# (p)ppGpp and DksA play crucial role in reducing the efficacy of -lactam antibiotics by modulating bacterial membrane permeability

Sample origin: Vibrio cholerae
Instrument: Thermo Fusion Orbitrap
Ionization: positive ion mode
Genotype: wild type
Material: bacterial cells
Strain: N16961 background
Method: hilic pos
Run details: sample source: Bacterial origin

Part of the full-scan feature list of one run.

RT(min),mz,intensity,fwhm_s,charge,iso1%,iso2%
5.54,128.0819,8.9e3,9,-,-,-
5.54,101.0711,6.3e3,25,-,-,-
5.56,262.9719,8.4e4,7,-,-,-
5.56,215.1391,6.2e4,11,-,-,-
5.56,300.9278,5.1e4,7,-,-,-
5.56,231.0993,4.3e4,234,-,-,-
5.56,136.0758,4.1e4,9,-,-,-
5.56,246.9980,3.8e4,7,-,-,-
5.56,284.9539,3.5e4,7,-,-,-
5.56,374.8604,3.1e4,7,-,-,-
5.56,202.1438,2.2e4,5,-,-,-
5.56,219.0266,2.2e4,11,-,-,-
5.56,358.8864,2.1e4,7,-,-,-
5.56,279.0388,2.1e4,11,-,-,-
5.56,203.0218,1.7e4,11,-,-,-
5.56,172.8514,1.1e4,160,-,-,-
5.56,158.1652,8.4e3,35,-,-,-
5.56,150.0065,7.4e3,23,-,-,-
5.56,133.0860,6.8e3,46,-,-,-
5.56,144.1383,6.4e3,73,-,-,-
5.56,118.0652,6.0e3,16,-,-,-
5.59,186.8283,5.1e4,30,-,-,-
5.59,246.7840,4.4e4,34,-,-,-
5.59,272.2466,4.0e4,7,-,-,-
5.59,165.0546,3.8e4,9,-,-,-
5.59,322.7140,3.5e4,32,-,-,-
5.59,144.1020,3.0e4,11,-,-,-
5.59,244.1656,2.7e4,7,-,-,-
5.59,148.0394,2.1e4,9,-,-,-
5.59,257.9929,1.6e4,7,-,-,-
5.59,170.8544,1.6e4,23,-,-,-
5.59,454.6051,1.6e4,21,-,-,-
5.59,256.9824,1.5e4,9,-,-,-
5.59,268.1656,1.5e4,11,-,-,-
5.59,175.1329,1.4e4,273,-,-,-
5.59,366.8917,1.3e4,11,-,-,-
5.59,127.0979,1.1e4,30,-,-,-
5.59,186.1125,1.1e4,9,-,-,-
5.59,328.9270,1.0e4,9,-,-,-
5.59,156.1496,8.5e3,34,-,-,-
5.59,694.3741,7.9e3,27,-,-,-
5.59,180.1594,6.5e3,21,-,-,-
5.59,282.2792,6.3e3,16,-,-,-
5.59,540.5173,6.2e3,16,-,-,-
5.62,263.0697,8.6e4,9,-,-,-
5.62,121.0860,5.8e4,112,-,-,-
5.62,338.9814,2.5e4,5,-,-,-
5.62,265.9149,2.4e4,9,-,-,-
5.62,180.9784,1.8e4,34,-,-,-
5.62,98.9190,1.6e4,139,-,-,-
5.62,124.0244,1.6e4,43,-,-,-
5.62,388.9206,1.4e4,28,-,-,-
5.62,301.0256,1.4e4,11,-,-,-
5.62,125.1074,1.4e4,62,-,-,-
5.62,304.7428,1.3e4,32,-,-,-
5.62,324.7115,1.2e4,23,-,-,-
5.62,445.1202,1.1e4,62,-,-,-
5.62,302.7457,1.0e4,28,-,-,-
5.62,170.1288,1.0e4,64,-,-,-
5.62,456.6026,9.6e3,16,-,-,-
5.62,112.9785,9.4e3,34,-,-,-
5.62,124.9227,8.4e3,147,-,-,-
5.62,166.0543,8.3e3,16,-,-,-
5.62,316.9862,7.4e3,16,-,-,-
5.62,409.2716,6.8e3,35,-,-,-
5.62,116.9860,6.8e3,16,-,-,-
5.62,537.1657,6.7e3,21,-,-,-
5.62,136.1050,6.4e3,35,-,-,-
5.62,464.8505,6.2e3,16,-,-,-
5.65,146.1652,7.1e4,37,-,-,-
5.65,322.9696,6.3e4,9,-,-,-
5.65,285.0136,5.9e4,9,-,-,-
5.65,329.1643,4.2e4,9,-,-,-
5.65,99.0918,4.1e4,9,-,-,-
5.65,314.9879,3.9e4,28,-,-,-
5.65,176.0085,3.9e4,7,-,-,-
5.65,162.1125,3.5e4,9,-,-,-
5.65,306.9956,2.5e4,7,-,-,-
5.65,184.1445,2.3e4,59,-,-,-
5.65,214.0387,2.1e4,7,-,-,-
5.65,117.0678,1.9e4,7,-,-,-
5.65,134.1176,1.6e4,7,-,-,-
5.65,220.1544,1.6e4,9,-,-,-
5.65,127.0867,9.7e3,27,-,-,-
5.65,155.1179,7.7e3,62,-,-,-
5.65,141.1387,7.2e3,32,-,-,-
5.65,357.2402,6.4e3,34,-,-,-
5.68,213.2074,4.2e4,35,-,-,-
5.68,204.1595,3.4e4,9,-,-,-
5.68,98.9755,2.3e4,44,-,-,-
5.68,142.0350,2.3e4,51,-,-,-
5.68,174.1601,2.1e4,43,-,-,-
5.68,174.1489,1.6e4,16,-,-,-
5.68,204.2202,1.2e4,27,-,-,-
5.68,142.0863,1.1e4,30,-,-,-
5.68,544.6472,1.1e4,7,-,-,-
5.68,186.1488,9.9e3,11,-,-,-
5.68,470.7150,9.7e3,7,-,-,-
5.68,323.8922,9.1e3,7,-,-,-
5.68,117.1136,9.0e3,35,-,-,-
